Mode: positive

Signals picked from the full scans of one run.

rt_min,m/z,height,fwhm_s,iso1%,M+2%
17.50,489.353,1.7e1,4,-,-
17.50,261.142,1.4e1,3,-,-
17.51,676.675,4.1e1,4,-,-
17.51,313.245,3.0e1,6,-,-
17.51,535.500,2.9e1,3,-,-
17.51,625.664,2.8e1,5,-,-
17.51,706.716,2.6e1,5,-,-
17.51,611.634,2.5e1,3,-,-
17.51,664.474,2.3e1,4,-,-
17.51,765.542,2.1e1,2,-,-
17.51,457.340,1.6e1,4,-,-
17.52,632.618,5.9e1,8,-,-
17.52,579.563,4.9e1,13,-,-
17.52,562.543,4.7e1,6,-,-
17.52,628.567,3.7e1,6,-,-
17.52,640.586,3.7e1,6,-,-
17.52,587.541,3.6e1,7,-,-
17.52,633.613,3.5e1,10,-,-
17.52,647.632,3.3e1,4,-,-
17.52,534.505,3.0e1,3,-,-
17.52,730.707,2.5e1,6,-,-
17.52,733.570,2.1e1,4,-,-
17.52,526.436,1.9e1,4,-,-
17.52,685.636,1.8e1,4,-,-
17.52,493.449,1.7e1,7,-,-
17.53,561.517,4.4e1,7,-,-
17.53,658.626,4.3e1,8,-,-
17.53,575.525,3.9e1,7,-,-
17.53,613.543,3.2e1,5,-,-
17.53,627.566,3.0e1,10,-,-
17.53,473.361,2.1e1,5,-,-
17.53,327.249,1.9e1,4,-,-
17.54,554.567,5.8e1,17,50,-
17.54,560.516,3.6e1,12,-,-
17.54,658.640,3.6e1,7,-,-
17.54,641.584,2.7e1,6,-,-
17.54,758.761,1.7e1,4,-,-
17.55,538.534,4.7e1,12,-,-
17.55,550.530,4.5e1,4,-,-
17.55,702.685,3.7e1,4,-,-
17.55,663.663,3.4e1,3,-,-
17.55,678.706,3.1e1,5,-,-
17.55,512.515,2.9e1,6,-,-
17.55,677.671,2.7e1,4,-,-
17.55,626.572,2.1e1,5,-,-
17.55,102.093,1.6e1,12,-,-
17.55,664.484,1.6e1,4,-,-
17.56,632.612,5.9e1,6,-,-
17.56,551.535,4.6e1,5,-,-
17.56,567.572,3.1e1,7,-,-
17.56,718.727,2.0e1,5,-,-
17.56,505.444,1.9e1,5,-,-
17.56,484.384,1.7e1,4,-,-
17.56,734.560,1.5e1,7,-,-
17.56,717.716,1.5e1,4,-,-
17.56,623.640,3.6e1,10,-,-
17.56,102.130,3.4e1,10,-,-
17.56,539.534,3.4e1,6,-,-
17.56,559.507,3.4e1,3,-,-
17.56,385.298,3.3e1,17,-,-
17.56,599.532,3.2e1,5,-,-
17.56,547.495,3.1e1,3,-,-
17.56,112.090,2.8e1,7,-,-
17.56,679.693,2.4e1,6,-,-
17.57,546.511,3.8e1,4,-,-
17.57,445.327,3.6e1,4,-,-
17.57,675.672,2.1e1,5,-,-
17.57,371.284,2.0e1,6,-,-
17.57,637.540,2.0e1,4,-,-
17.57,468.458,1.3e1,3,-,-
17.58,582.596,6.1e1,24,-,-
17.58,642.596,4.2e1,4,-,-
17.58,633.625,3.2e1,8,-,-
17.58,572.513,3.1e1,4,-,-
17.58,537.529,2.8e1,4,-,-
17.58,273.170,2.7e1,10,-,-
17.58,532.492,2.5e1,5,-,-
17.58,391.295,1.8e1,6,-,-
17.58,733.556,1.5e1,3,-,-
17.58,135.007,1.4e1,4,-,-
17.59,581.588,3.5e1,5,-,-
17.59,591.570,3.3e1,6,-,-
17.59,708.531,3.3e1,10,-,-
17.59,685.459,3.1e1,6,-,-
17.59,430.380,2.5e1,4,-,-
17.60,633.607,3.4e1,6,-,-
17.60,653.670,2.8e1,4,-,-
17.60,615.551,2.7e1,4,-,-
17.60,714.676,2.6e1,4,-,-
17.60,508.480,2.6e1,4,-,-
17.61,429.376,5.0e1,4,-,-
17.61,413.277,3.6e1,6,-,-
17.61,445.317,3.3e1,3,-,-
17.61,668.644,2.9e1,7,-,-
17.61,531.476,2.2e1,4,-,-
17.61,511.504,2.0e1,7,-,-
17.61,708.751,2.0e1,9,-,-
17.61,653.687,1.8e1,6,-,-
17.61,232.019,1.7e1,5,-,-
17.61,721.525,1.7e1,4,-,-
17.61,638.648,5.4e1,7,-,-
17.61,357.268,5.3e1,4,-,-
17.61,401.297,3.6e1,11,-,-
17.61,401.948,1.8e1,8,-,-
17.61,147.988,1.5e1,5,-,-
17.62,158.970,5.2e1,10,-,-
17.62,660.649,5.1e1,11,-,-
17.62,550.538,4.7e1,9,-,-
17.62,704.703,3.2e1,6,-,-
17.62,406.335,2.3e1,7,-,-
17.63,562.535,4.7e1,4,-,-
17.63,577.549,4.5e1,10,-,-
17.63,649.639,3.4e1,2,-,-
17.63,526.541,3.3e1,3,-,-
17.63,635.647,3.1e1,3,-,-
17.63,600.558,3.1e1,3,-,-
17.63,716.705,2.8e1,10,-,-
17.63,469.933,2.1e1,8,-,-
17.64,662.656,6.3e1,9,-,-
17.64,618.601,6.3e1,4,-,-
17.64,585.521,2.7e1,7,-,-
17.64,520.482,2.6e1,8,-,-
17.64,734.752,2.2e1,6,-,-
17.64,313.235,2.2e1,5,-,-
17.64,532.372,1.4e1,4,-,-
17.65,590.555,5.5e1,5,-,-
17.65,591.561,4.6e1,4,-,-
17.65,619.601,4.4e1,9,-,-
17.65,498.505,2.3e1,10,-,-
17.65,304.981,2.2e1,4,-,-
17.66,568.585,5.1e1,3,-,-
17.66,672.650,4.1e1,5,-,-
17.66,522.510,3.5e1,4,-,-
17.66,742.696,2.7e1,4,-,-
17.66,558.504,2.4e1,6,-,-
17.66,514.533,2.3e1,5,-,-
17.66,570.595,2.3e1,7,-,-
17.66,496.490,2.1e1,11,-,-
17.66,242.932,1.9e1,7,-,-
17.66,339.355,1.7e1,5,-,-
17.66,533.373,1.6e1,4,-,-
17.67,638.661,5.3e1,5,-,-
17.67,572.496,4.4e1,3,-,-
17.67,357.263,4.2e1,6,-,-
17.67,534.499,3.3e1,4,-,-
17.67,623.629,3.2e1,5,-,-
17.67,682.657,2.9e1,5,-,-
17.67,494.467,1.8e1,4,-,-
17.67,699.678,1.4e1,4,-,-
17.67,650.657,6.1e1,33,-,-
17.67,630.592,5.1e1,7,-,-
17.67,628.579,4.2e1,5,-,-
17.67,688.660,3.8e1,6,-,-
17.67,659.626,3.5e1,4,-,-
17.67,217.108,3.2e1,7,-,-
17.67,362.941,1.8e1,4,-,-
17.68,596.616,5.6e1,3,-,-
17.68,524.529,5.0e1,6,-,-
17.68,537.516,4.2e1,15,-,-
17.68,525.520,3.1e1,3,-,-
17.68,413.270,3.1e1,8,-,-
17.68,691.688,3.0e1,8,-,-
17.68,512.521,2.9e1,6,-,-
17.68,712.683,2.5e1,4,-,-
17.68,597.503,2.2e1,4,-,-
17.68,744.730,2.1e1,7,-,-
17.68,507.465,2.0e1,5,-,-
17.68,542.580,1.9e1,5,-,-
17.69,589.549,5.3e1,16,-,-
17.69,560.517,3.6e1,9,-,-
17.69,129.991,3.1e1,21,-,-
17.69,611.513,2.4e1,3,-,-
17.69,583.492,2.0e1,4,-,-
17.69,499.395,1.9e1,4,-,-
17.69,761.614,1.7e1,3,-,-
17.69,478.446,1.4e1,2,-,-
17.70,616.578,5.2e1,16,-,-
17.70,676.682,5.1e1,8,-,-
17.70,644.619,4.6e1,12,-,-
17.70,652.683,4.2e1,3,-,-
17.70,674.666,3.8e1,5,-,-
17.70,651.673,3.4e1,6,-,-
17.70,535.501,3.0e1,7,-,-
17.70,694.506,2.5e1,5,-,-
17.70,544.486,2.4e1,4,-,-
17.70,557.481,2.3e1,9,-,-
17.70,371.279,2.0e1,8,-,-
17.70,505.446,1.8e1,4,-,-
17.70,410.358,1.7e1,5,-,-
17.71,624.638,5.8e1,5,-,-
17.71,656.617,4.1e1,8,-,-
17.71,613.529,3.2e1,5,-,-
17.71,714.691,2.8e1,5,-,-
17.71,659.509,1.4e1,6,-,-
17.72,568.582,5.7e1,6,-,-
17.72,540.550,5.5e1,10,-,-
17.72,567.567,4.9e1,6,-,-
17.72,588.548,4.8e1,6,-,-
17.72,562.537,4.7e1,7,-,-
17.72,581.585,4.4e1,6,-,-
